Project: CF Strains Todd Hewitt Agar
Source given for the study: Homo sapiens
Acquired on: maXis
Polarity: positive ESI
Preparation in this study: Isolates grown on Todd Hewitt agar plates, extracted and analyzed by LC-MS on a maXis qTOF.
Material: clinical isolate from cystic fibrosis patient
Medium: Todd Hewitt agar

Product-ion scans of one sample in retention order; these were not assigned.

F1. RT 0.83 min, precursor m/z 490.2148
mz,intensity
129.0658,10
141.1034,18
169.0943,9
171.0765,14
189.0876,25
203.1031,100
204.1046,17
217.0828,37
218.0783,7
274.1378,11

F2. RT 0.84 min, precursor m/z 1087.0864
mz,intensity
166.0857,27
167.0932,8
272.2122,9
365.1652,8
397.1735,7
668.6664,8
750.3253,8
922.0132,100
922.1437,9
923.0216,29

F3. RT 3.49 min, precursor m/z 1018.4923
mz,intensity
314.1692,26
397.2100,24
496.2786,24
553.3317,29
635.3327,23
643.3327,100
644.3378,36
645.3356,23
856.4456,46
898.4609,47

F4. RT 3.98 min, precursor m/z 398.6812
mz,intensity
129.0986,17
262.1288,16
275.1225,25
291.1139,14
326.1453,100
340.1514,14
349.1463,40
375.6730,17
389.6859,16
398.6809,27

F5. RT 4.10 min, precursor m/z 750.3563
mz,intensity
227.1046,18
229.1160,17
244.1646,24
245.1237,22
344.1808,100
345.1814,19
407.1800,21
588.3010,26
714.3391,26
715.3369,31

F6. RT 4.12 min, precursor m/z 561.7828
mz,intensity
136.0759,48
217.1343,21
230.1127,70
235.1433,100
236.1470,20
245.1281,29
263.1380,62
360.1891,43
365.2193,24
430.7124,31

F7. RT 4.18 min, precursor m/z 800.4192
mz,intensity
213.1202,26
213.1591,17
227.1023,26
310.1768,21
344.1811,100
345.1859,27
391.1999,28
588.3058,44
589.3060,27
800.4138,18

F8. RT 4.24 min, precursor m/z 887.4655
mz,intensity
189.0944,9
229.1533,11
268.1696,11
337.2173,15
365.2201,32
480.2816,37
480.3485,10
828.3775,11
849.4218,11
887.4637,100

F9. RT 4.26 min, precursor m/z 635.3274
mz,intensity
110.0725,35
183.1550,32
196.0959,34
229.1560,84
230.1131,100
231.1133,38
269.1240,32
371.1555,40
376.1776,28
609.3344,37

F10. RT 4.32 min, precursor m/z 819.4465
mz,intensity
213.1570,9
245.1234,11
263.1370,14
325.1870,10
340.2217,8
356.1578,7
360.1907,100
361.1909,23
459.2566,16
523.2587,9

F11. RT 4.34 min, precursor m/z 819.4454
mz,intensity
183.1467,12
229.1516,14
245.1376,10
253.1418,9
263.1396,9
315.1950,9
360.1891,100
361.1958,23
463.2580,13
563.8264,9

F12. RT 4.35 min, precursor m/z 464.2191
mz,intensity
111.1220,16
136.0808,15
221.9944,16
335.0908,19
359.1445,16
407.6725,100
408.1794,28
408.6759,17
409.1878,19
464.2188,33

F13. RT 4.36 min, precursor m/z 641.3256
mz,intensity
103.0598,18
171.0683,19
229.1556,100
246.1348,18
266.1154,30
298.1697,28
360.1969,30
384.7338,20
385.1839,19
387.2395,23

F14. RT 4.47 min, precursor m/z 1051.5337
mz,intensity
287.1445,7
383.2275,100
383.2791,9
384.2328,18
486.2198,8
549.2668,8
627.3509,29
848.5336,7
889.4756,20
931.4895,8

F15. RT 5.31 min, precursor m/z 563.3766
mz,intensity
120.0780,10
204.9314,15
214.1391,10
249.1223,15
278.1349,10
349.0023,12
419.0916,12
429.2780,10
474.8135,10
563.3777,100

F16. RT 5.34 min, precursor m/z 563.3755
mz,intensity
84.0810,9
143.0947,9
203.1030,9
300.1953,9
301.0915,11
335.0875,9
390.6877,9
451.2544,11
517.0060,9
563.3791,100

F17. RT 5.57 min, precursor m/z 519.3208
mz,intensity
81.0553,14
151.0885,13
175.0305,14
186.9542,14
205.0080,13
213.9062,14
219.9935,17
260.1647,100
273.9500,16
516.2911,16

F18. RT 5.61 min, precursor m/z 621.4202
mz,intensity
122.9774,9
161.9303,12
239.0139,11
286.8149,10
312.1815,10
327.1941,10
370.0977,9
399.0580,9
495.7051,10
621.4160,100

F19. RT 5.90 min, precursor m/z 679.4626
mz,intensity
117.0909,11
178.8999,9
334.7239,12
384.2472,11
499.8660,10
511.2054,10
531.0266,10
588.7370,12
614.1306,10
679.4579,100

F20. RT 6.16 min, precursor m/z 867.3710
mz,intensity
121.0778,2
437.1956,4
452.2344,3
453.1678,100
454.1711,33
455.1689,13
456.1730,6
585.0857,2
641.8411,2
709.1310,2

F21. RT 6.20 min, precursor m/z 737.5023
mz,intensity
131.0030,14
175.0334,17
251.1628,15
300.1503,14
324.3098,13
437.1890,13
478.1722,15
480.9235,18
524.7640,14
737.5024,100

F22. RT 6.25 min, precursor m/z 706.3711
mz,intensity
49.9848,10
120.0824,11
140.0646,10
269.0599,14
340.1389,11
437.1938,100
438.1988,49
439.1990,15
525.7344,12
579.2532,10

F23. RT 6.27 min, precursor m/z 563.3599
mz,intensity
110.9628,8
129.1010,7
253.9904,6
292.1660,100
293.1681,30
294.1830,100
295.1828,21
307.3009,6
310.1770,8
470.2115,7

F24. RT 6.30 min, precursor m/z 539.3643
mz,intensity
159.0669,3
183.1254,2
228.1169,2
269.0958,2
270.1858,99
271.1875,11
272.2005,100
273.2050,16
281.1401,3
284.9864,2

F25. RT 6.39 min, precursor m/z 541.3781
mz,intensity
174.1480,8
185.1023,8
199.9026,9
250.1270,9
269.0922,7
270.1862,60
272.2007,100
273.0327,7
273.2042,21
422.2060,7

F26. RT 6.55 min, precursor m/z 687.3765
mz,intensity
257.1271,9
317.1442,26
335.1523,13
339.2011,8
353.1653,12
354.1669,17
409.1915,100
410.1961,21
595.3364,11
597.0475,10

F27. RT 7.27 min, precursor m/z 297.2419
mz,intensity
80.1042,12
117.0756,13
131.0667,13
159.0694,100
172.0749,47
184.0770,50
186.0937,21
212.1047,14
214.1187,12
228.1389,26

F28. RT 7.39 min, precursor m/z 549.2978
mz,intensity
104.9912,13
233.1127,33
264.9891,13
290.8957,15
352.1207,12
377.7195,12
379.1686,100
380.1714,38
381.1795,13
546.5145,11

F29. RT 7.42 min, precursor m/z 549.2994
mz,intensity
178.1344,7
215.1028,10
233.1134,26
234.1214,9
379.1711,100
379.2212,10
380.1730,19
381.1744,12
468.0449,8
549.2988,20

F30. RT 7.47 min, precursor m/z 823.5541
mz,intensity
121.0820,6
129.1008,6
135.0033,9
162.0541,6
245.0908,6
297.2410,10
320.9632,7
455.2953,6
527.3163,100
528.3239,35

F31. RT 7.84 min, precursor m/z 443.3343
mz,intensity
139.0381,10
155.0359,9
226.1394,9
234.0182,13
260.1127,12
272.2122,9
277.2171,9
283.2617,10
399.2324,10
443.3311,100

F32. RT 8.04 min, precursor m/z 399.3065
mz,intensity
129.0467,12
135.0034,11
151.0447,12
157.0798,23
262.9225,16
288.9667,18
298.0976,20
323.9478,17
355.2054,13
399.3070,100

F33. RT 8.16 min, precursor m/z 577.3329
mz,intensity
116.9919,6
261.1435,15
288.9267,7
309.3817,7
367.1821,7
379.1714,100
380.1743,12
407.2026,30
408.2122,9
577.3300,16

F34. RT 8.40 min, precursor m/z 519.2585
mz,intensity
140.0693,9
158.9966,10
201.1244,11
306.1170,9
307.1131,10
308.1167,11
318.9899,11
425.3165,10
517.3610,12
519.2635,100

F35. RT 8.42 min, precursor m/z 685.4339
mz,intensity
203.8457,8
211.1474,8
221.1362,7
243.8508,7
353.2655,100
353.3115,14
354.2697,38
521.2568,8
683.1011,7
685.4341,42

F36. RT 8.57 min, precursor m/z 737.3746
mz,intensity
86.0979,30
327.1935,14
344.1608,50
379.2788,100
380.2873,32
405.7928,15
413.2552,16
679.4169,77
680.4244,32
681.4233,19

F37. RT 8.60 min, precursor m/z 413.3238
mz,intensity
172.9437,9
174.9915,10
221.1454,9
228.1261,7
264.9543,7
274.1744,7
291.1306,7
390.2833,8
410.4726,8
413.3242,100

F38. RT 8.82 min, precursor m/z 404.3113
mz,intensity
103.0529,13
119.8862,14
120.0797,100
121.0843,20
146.9100,10
152.9979,10
166.0902,21
197.0765,11
384.3276,15
387.2444,11

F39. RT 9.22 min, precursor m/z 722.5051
mz,intensity
125.1024,11
240.9532,12
295.9246,11
297.1399,11
337.1116,13
359.2698,11
495.2601,12
685.4311,100
686.4373,19
686.5082,14

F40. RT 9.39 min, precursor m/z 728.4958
mz,intensity
186.1198,5
199.1222,5
215.1424,4
685.4359,100
686.4375,54
686.5239,5
687.4438,19
687.6187,5
688.4529,4
728.4872,6

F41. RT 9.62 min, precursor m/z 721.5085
mz,intensity
184.0706,22
495.2681,17
551.3275,22
551.3851,20
607.3980,17
608.3926,22
663.4538,49
685.4324,100
718.4536,18
719.5225,17

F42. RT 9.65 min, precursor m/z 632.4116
mz,intensity
205.1269,28
225.0105,16
248.1291,43
266.1420,20
284.1468,26
293.1690,33
329.2406,55
491.3440,17
520.2772,19
632.4089,100

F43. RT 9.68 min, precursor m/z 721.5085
mz,intensity
86.0954,10
200.1164,9
495.2591,13
496.2710,17
551.3329,17
552.3353,18
607.3870,22
663.4656,16
685.4344,100
685.5682,9

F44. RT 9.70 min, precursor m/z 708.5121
mz,intensity
495.2659,44
496.2704,14
551.3280,90
552.3286,26
607.3893,100
608.3947,35
609.3923,11
663.4529,72
664.4509,38
665.4484,10

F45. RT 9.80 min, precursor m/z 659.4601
mz,intensity
269.1458,24
358.2531,27
439.2080,36
495.2704,100
547.3250,28
551.3257,52
599.4412,25
600.4432,25
607.3872,69
659.4697,82

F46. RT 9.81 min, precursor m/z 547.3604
mz,intensity
157.0831,100
157.1122,14
158.0901,42
189.0200,22
233.1433,15
300.2086,16
301.1365,52
413.2649,88
414.2693,48
417.2092,16

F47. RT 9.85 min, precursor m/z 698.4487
mz,intensity
87.0452,22
200.1174,24
203.1282,22
229.1392,15
261.1708,23
287.1846,18
311.1282,11
413.2632,39
475.3069,11
698.4510,100

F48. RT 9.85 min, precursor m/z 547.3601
mz,intensity
135.1188,11
157.0841,65
158.0963,17
189.0138,8
267.1099,9
301.1398,28
353.3418,9
413.2657,100
414.2649,21
417.2130,8

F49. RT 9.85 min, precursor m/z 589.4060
mz,intensity
171.8054,6
199.1297,100
200.1339,13
201.1440,6
413.2621,24
414.2687,5
497.2804,7
527.4215,6
565.3944,6
587.4390,6

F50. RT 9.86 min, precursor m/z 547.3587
mz,intensity
156.0225,11
157.0840,95
191.1827,11
288.2201,11
301.1443,21
351.2187,11
394.3418,10
400.2895,10
413.2661,100
414.2663,23

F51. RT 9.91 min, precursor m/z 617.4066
mz,intensity
158.9660,13
177.1156,15
197.1181,13
203.1220,15
235.1655,15
413.2602,25
446.7160,16
456.5296,13
580.3521,14
617.4083,100

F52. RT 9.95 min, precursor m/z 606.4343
mz,intensity
235.1311,31
259.1483,27
276.1605,65
277.1587,28
322.1670,100
336.1825,43
364.1701,26
434.2880,35
603.4061,42
606.4327,35

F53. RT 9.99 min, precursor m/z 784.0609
mz,intensity
117.0929,30
186.1213,100
215.1480,19
222.8658,12
244.1675,25
280.9497,12
291.2176,18
337.2773,17
400.7191,17
746.9689,13

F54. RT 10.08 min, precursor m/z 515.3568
mz,intensity
175.0420,8
184.8914,8
312.0162,8
335.2254,9
344.7739,9
444.7908,8
471.3111,10
495.3287,9
513.4126,100
515.3553,50

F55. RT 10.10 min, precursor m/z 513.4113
mz,intensity
184.9454,3
246.7554,3
337.8141,3
348.3669,3
355.1263,3
363.7796,3
455.9019,3
510.3367,3
511.3818,4
513.4118,100

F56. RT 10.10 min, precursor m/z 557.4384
mz,intensity
118.0951,6
135.1164,12
173.1367,6
220.8674,7
352.8186,11
433.7867,7
554.3358,7
555.3834,11
555.4175,10
557.4377,100

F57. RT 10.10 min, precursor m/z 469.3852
mz,intensity
158.9688,9
159.0841,9
162.0515,9
165.0718,9
285.8120,15
327.1467,9
379.3285,9
413.0450,11
466.3565,14
469.3845,100

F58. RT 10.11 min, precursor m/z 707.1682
mz,intensity
117.0905,24
169.1216,25
223.0587,36
226.0614,26
285.0160,43
355.0701,32
551.3397,24
625.8994,26
663.4592,42
707.1625,100

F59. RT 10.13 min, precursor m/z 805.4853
mz,intensity
415.1738,72
416.1825,29
471.2352,100
472.2372,22
527.2986,89
528.3028,22
619.2876,18
675.3549,27
676.3575,17
731.4145,28

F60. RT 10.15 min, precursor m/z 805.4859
mz,intensity
131.0343,16
267.1188,19
415.1726,66
416.1732,35
471.2374,46
472.2393,24
527.3016,100
528.3039,42
619.2843,27
620.2994,15

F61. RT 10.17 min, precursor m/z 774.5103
mz,intensity
167.0520,9
271.1339,10
334.1718,14
335.1672,10
437.2007,10
589.4539,10
669.4266,9
714.4980,11
715.4857,9
774.5119,100

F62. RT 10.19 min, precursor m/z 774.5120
mz,intensity
184.0740,21
334.1618,21
388.2355,12
428.1995,10
713.5262,14
714.4951,14
715.4939,11
771.5210,10
772.5043,12
774.5151,100

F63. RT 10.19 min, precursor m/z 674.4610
mz,intensity
100.0781,17
161.0184,15
173.1370,16
248.1255,15
335.2188,17
361.2395,27
425.0092,15
436.8734,15
670.4314,15
674.4619,100

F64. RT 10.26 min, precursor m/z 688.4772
mz,intensity
233.0805,14
251.0891,23
290.1373,11
308.1523,18
495.3030,10
576.3511,15
628.4540,24
685.4390,18
686.4567,21
688.4742,100

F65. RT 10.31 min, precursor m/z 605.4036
mz,intensity
207.0684,21
225.0766,31
495.2547,19
547.4046,23
602.4364,48
602.4805,21
603.4161,27
603.4345,36
603.4873,27
605.4042,100

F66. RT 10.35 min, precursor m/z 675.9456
mz,intensity
149.1375,53
157.1252,52
158.9719,59
160.9625,58
192.9402,51
216.1769,61
277.1539,62
284.8112,54
400.7227,71
675.9462,100

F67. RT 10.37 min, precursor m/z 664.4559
mz,intensity
115.0777,40
116.8819,33
172.0357,33
284.8117,51
308.1480,49
389.1871,33
607.3849,43
608.3905,59
662.5164,39
664.4535,100

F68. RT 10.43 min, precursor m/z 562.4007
mz,intensity
282.2771,49
299.3065,23
307.1130,32
309.3237,25
310.3105,63
363.1723,100
419.2339,37
559.3881,33
559.5137,93
560.5135,37

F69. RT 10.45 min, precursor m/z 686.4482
mz,intensity
157.1223,22
176.1320,23
186.1261,23
215.1489,22
319.1963,26
446.7346,24
519.3661,39
683.5029,57
684.5038,31
686.4390,100

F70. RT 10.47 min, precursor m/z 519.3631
mz,intensity
157.0834,20
175.0332,21
176.1211,19
244.8545,21
307.1102,20
321.2555,24
363.1704,26
407.2379,45
407.2891,20
519.3687,100

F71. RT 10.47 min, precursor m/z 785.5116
mz,intensity
87.0437,23
203.1268,22
229.1452,21
261.1677,19
316.2017,11
598.8745,11
783.0253,23
783.5300,15
783.5474,11
785.5066,100

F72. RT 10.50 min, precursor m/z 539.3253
mz,intensity
184.8954,17
281.2977,25
282.2793,100
283.2799,35
284.2897,22
286.8247,17
299.3040,50
337.9752,16
441.2120,24
497.2733,64

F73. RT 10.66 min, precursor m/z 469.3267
mz,intensity
162.0436,71
184.8856,82
193.0781,85
217.0749,96
242.8454,100
245.1775,82
356.0817,86
373.4580,92
467.3716,71
467.5457,71

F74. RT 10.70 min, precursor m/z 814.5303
mz,intensity
87.0429,34
117.0882,17
145.0900,16
157.1152,22
200.1183,39
203.1219,39
229.1402,45
258.1613,16
812.5455,19
814.5325,100

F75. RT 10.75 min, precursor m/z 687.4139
mz,intensity
153.1321,13
154.0252,12
186.1344,13
226.9593,16
357.3855,12
361.0137,13
560.5284,14
575.3362,15
685.4332,31
687.4133,100

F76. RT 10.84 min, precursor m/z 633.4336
mz,intensity
136.0123,15
158.9649,23
226.9490,49
337.9570,19
521.3145,37
522.3131,32
523.3079,22
631.3994,23
631.4658,15
633.4351,100

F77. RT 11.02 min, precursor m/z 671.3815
mz,intensity
87.0449,13
90.9816,18
107.9657,15
175.0569,14
200.9553,15
226.9534,24
467.2930,17
554.4254,13
669.4333,17
671.3823,100

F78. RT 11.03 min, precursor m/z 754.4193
mz,intensity
158.9662,14
216.9181,19
226.9483,17
229.1441,14
303.2050,15
354.8935,15
448.1479,19
461.9356,14
519.0717,13
754.4174,100

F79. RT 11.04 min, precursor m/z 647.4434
mz,intensity
226.9514,19
229.0729,26
286.1465,21
304.1533,22
350.1618,27
406.2095,20
462.2794,27
490.3416,22
535.3239,18
647.4465,100

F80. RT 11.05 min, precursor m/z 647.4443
mz,intensity
184.8939,14
193.0463,22
211.0581,24
216.9189,14
229.0683,34
245.1154,12
286.1498,24
535.3123,16
587.4198,15
647.4402,100

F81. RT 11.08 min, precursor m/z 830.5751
mz,intensity
229.0965,14
261.1710,14
300.0052,14
324.8892,14
326.9132,14
410.8543,14
422.8680,13
768.5474,19
828.5515,19
830.5734,100

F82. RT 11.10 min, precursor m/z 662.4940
mz,intensity
56.0025,10
295.1834,10
336.1755,10
337.1640,9
354.2165,10
506.3793,10
520.8221,9
550.3816,15
551.3819,9
662.4954,100

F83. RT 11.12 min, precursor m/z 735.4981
mz,intensity
226.9553,46
239.0915,100
731.5264,26
732.4567,27
732.5273,30
733.4407,31
733.4780,53
733.4907,51
733.9862,24
735.4995,90

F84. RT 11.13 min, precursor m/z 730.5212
mz,intensity
179.1038,18
237.0716,22
239.0885,23
294.1340,33
392.2780,25
477.3147,27
685.4302,20
727.4575,23
727.9621,22
730.5208,100

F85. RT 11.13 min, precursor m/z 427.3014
mz,intensity
158.9619,26
163.0270,13
226.9517,15
240.9995,14
244.8445,14
271.1565,14
291.1191,10
388.1089,10
389.2925,10
427.3037,100

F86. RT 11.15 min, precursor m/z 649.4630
mz,intensity
213.0780,19
286.1487,9
350.1674,7
365.2058,7
475.2985,8
535.3205,15
537.3373,12
538.3344,9
647.4450,51
649.4630,100

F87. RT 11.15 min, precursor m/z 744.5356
mz,intensity
265.1738,13
307.1350,16
327.9816,13
400.8187,15
630.4637,15
637.3356,15
645.3627,14
685.5045,22
742.5178,24
744.5361,100

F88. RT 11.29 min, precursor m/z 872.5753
mz,intensity
87.0446,25
117.0864,15
177.1196,17
200.1274,33
200.1471,15
206.1509,15
257.8380,16
261.1695,31
870.6089,32
872.5728,100

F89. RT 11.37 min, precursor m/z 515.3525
mz,intensity
107.9690,33
184.8908,17
184.9835,18
242.8461,27
242.9468,18
260.9471,19
471.3716,21
513.4048,40
513.5229,19
515.3516,100

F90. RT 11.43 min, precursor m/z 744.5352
mz,intensity
117.1052,8
216.9206,9
251.0882,24
501.9407,8
518.2742,7
632.4071,7
684.5147,16
685.5063,7
742.5107,10
744.5350,100

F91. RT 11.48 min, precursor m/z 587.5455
mz,intensity
80.9486,11
135.0076,11
158.9710,9
216.9208,10
226.9516,25
312.0433,9
345.7923,9
387.0052,9
585.4250,9
587.5464,100

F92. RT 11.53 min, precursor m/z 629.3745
mz,intensity
158.9631,19
161.0159,10
176.0659,17
209.1102,10
227.0193,13
369.9218,10
446.8184,12
609.7531,11
611.9591,10
629.3712,100

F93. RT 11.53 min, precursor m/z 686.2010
mz,intensity
221.0853,32
239.0951,28
355.0698,52
356.0708,27
359.0283,37
429.0904,100
430.0875,57
431.0891,43
684.2010,32
686.1980,31

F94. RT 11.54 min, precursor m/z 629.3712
mz,intensity
90.9777,6
158.9620,11
200.9438,6
206.8938,6
218.9216,10
226.9545,11
287.3030,6
359.0748,6
429.2776,6
629.3710,100

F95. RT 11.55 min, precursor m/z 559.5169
mz,intensity
90.9766,26
148.9411,14
162.9766,15
175.8890,15
206.9911,14
216.9217,23
226.9512,43
450.3014,15
515.3148,32
559.5137,100

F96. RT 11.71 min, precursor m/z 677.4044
mz,intensity
133.0881,13
165.1124,17
210.7974,17
272.2017,14
369.1982,13
511.2469,23
567.3217,15
623.3818,19
640.4091,13
677.4050,100

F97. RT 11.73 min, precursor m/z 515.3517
mz,intensity
128.0026,12
171.1357,12
207.0388,12
256.2658,16
273.2420,13
469.3301,9
471.2787,13
494.4862,11
498.4771,11
515.3542,100

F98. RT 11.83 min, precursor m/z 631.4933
mz,intensity
324.2112,20
419.2524,19
468.6586,16
474.3088,68
475.3148,25
530.3720,100
531.3792,22
586.4377,94
587.4396,29
629.4164,15

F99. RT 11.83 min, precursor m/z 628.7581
mz,intensity
117.0901,26
399.2428,16
418.2527,20
474.3091,90
475.3126,23
530.3749,100
531.3779,27
586.4343,78
586.5167,19
587.4352,24

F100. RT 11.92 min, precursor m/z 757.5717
mz,intensity
117.0865,20
158.9642,28
175.1519,21
210.8851,17
216.9268,26
226.9516,21
419.0471,17
480.3006,16
494.5553,16
757.5672,100

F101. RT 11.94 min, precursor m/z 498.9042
mz,intensity
90.9809,15
158.9655,37
194.0226,13
226.9513,100
319.0268,13
362.9233,13
457.2978,17
457.3573,15
496.4188,13
496.8362,13

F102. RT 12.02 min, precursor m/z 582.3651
mz,intensity
175.0303,77
226.9504,71
242.8576,51
242.9331,46
243.9413,61
282.2834,82
312.0414,66
320.8619,58
456.9074,47
582.3585,100

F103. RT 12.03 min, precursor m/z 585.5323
mz,intensity
176.0647,17
216.9222,14
226.9563,11
299.3019,11
320.8679,16
323.1538,10
418.2574,13
474.3131,21
583.9558,11
585.5338,100

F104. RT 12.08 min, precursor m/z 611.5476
mz,intensity
162.9818,14
200.9546,18
204.0076,14
215.1702,14
255.2243,12
261.1720,13
283.2678,12
339.0398,13
609.3425,14
611.5446,100

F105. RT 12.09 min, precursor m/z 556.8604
mz,intensity
87.0525,21
158.9642,29
184.8808,24
200.9525,36
216.9214,30
226.9514,100
284.8138,26
422.9380,21
513.2742,24
553.3524,35

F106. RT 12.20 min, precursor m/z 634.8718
mz,intensity
111.1198,15
158.9640,23
162.0517,18
184.8914,15
225.1240,15
226.9534,100
283.2770,19
321.0558,16
334.1050,14
631.4028,18

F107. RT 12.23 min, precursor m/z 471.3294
mz,intensity
89.0574,11
90.9738,15
157.0817,11
176.0662,19
314.8166,12
345.2417,11
375.1732,11
393.7568,12
425.3314,14
471.3249,100

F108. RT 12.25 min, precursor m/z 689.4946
mz,intensity
86.0960,11
216.9272,11
226.9536,13
242.2853,11
260.1637,9
577.3730,30
577.4401,13
579.3889,8
686.4484,9
689.4950,100

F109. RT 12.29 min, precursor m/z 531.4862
mz,intensity
90.9757,9
132.9902,13
158.9640,11
162.9999,8
198.9571,9
200.9565,15
226.9514,8
227.9822,8
232.9071,9
531.4852,100

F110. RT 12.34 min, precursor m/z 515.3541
mz,intensity
90.9744,33
134.9924,24
162.0498,38
172.9729,21
176.0663,58
210.0492,25
218.9190,21
271.1552,24
513.4124,56
515.3588,100

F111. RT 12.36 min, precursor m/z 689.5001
mz,intensity
185.8967,10
218.9228,10
226.9536,24
465.2440,13
467.2643,13
577.3702,31
579.3803,25
673.6244,12
687.4562,11
689.4963,100

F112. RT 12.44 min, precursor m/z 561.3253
mz,intensity
218.9222,17
226.9541,20
281.3106,13
287.1488,14
515.3194,26
557.6940,14
559.3821,61
559.5156,100
559.6063,17
561.3251,79

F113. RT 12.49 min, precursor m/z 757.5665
mz,intensity
162.1301,14
216.9251,19
226.9502,35
352.8919,20
401.7586,10
470.9958,10
645.4358,16
698.6086,11
756.0483,11
757.5731,100

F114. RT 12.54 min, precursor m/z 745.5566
mz,intensity
87.0426,14
176.0647,14
200.9556,14
216.9224,14
242.8818,18
287.9825,16
635.4667,15
687.0046,15
707.0211,14
745.5538,100

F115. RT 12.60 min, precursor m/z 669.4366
mz,intensity
90.9775,8
158.9689,8
184.8856,13
226.9499,33
283.2651,11
312.0399,8
319.2305,9
531.9315,8
589.0285,9
669.4396,100

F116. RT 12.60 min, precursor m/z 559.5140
mz,intensity
135.0077,23
162.9965,22
184.8858,23
216.9198,90
226.9543,47
352.8928,23
366.6854,21
515.3293,51
557.4497,30
559.5167,100

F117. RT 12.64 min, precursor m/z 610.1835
mz,intensity
147.0647,25
221.0839,38
239.0950,44
281.0544,22
285.0102,42
299.0617,26
355.0704,100
356.0716,52
400.9801,21
418.9938,26

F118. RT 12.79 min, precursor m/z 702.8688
mz,intensity
158.9656,66
176.0668,18
190.1241,23
226.9552,100
234.9115,17
304.1603,44
322.1704,30
362.9243,18
435.2932,24
462.2941,34
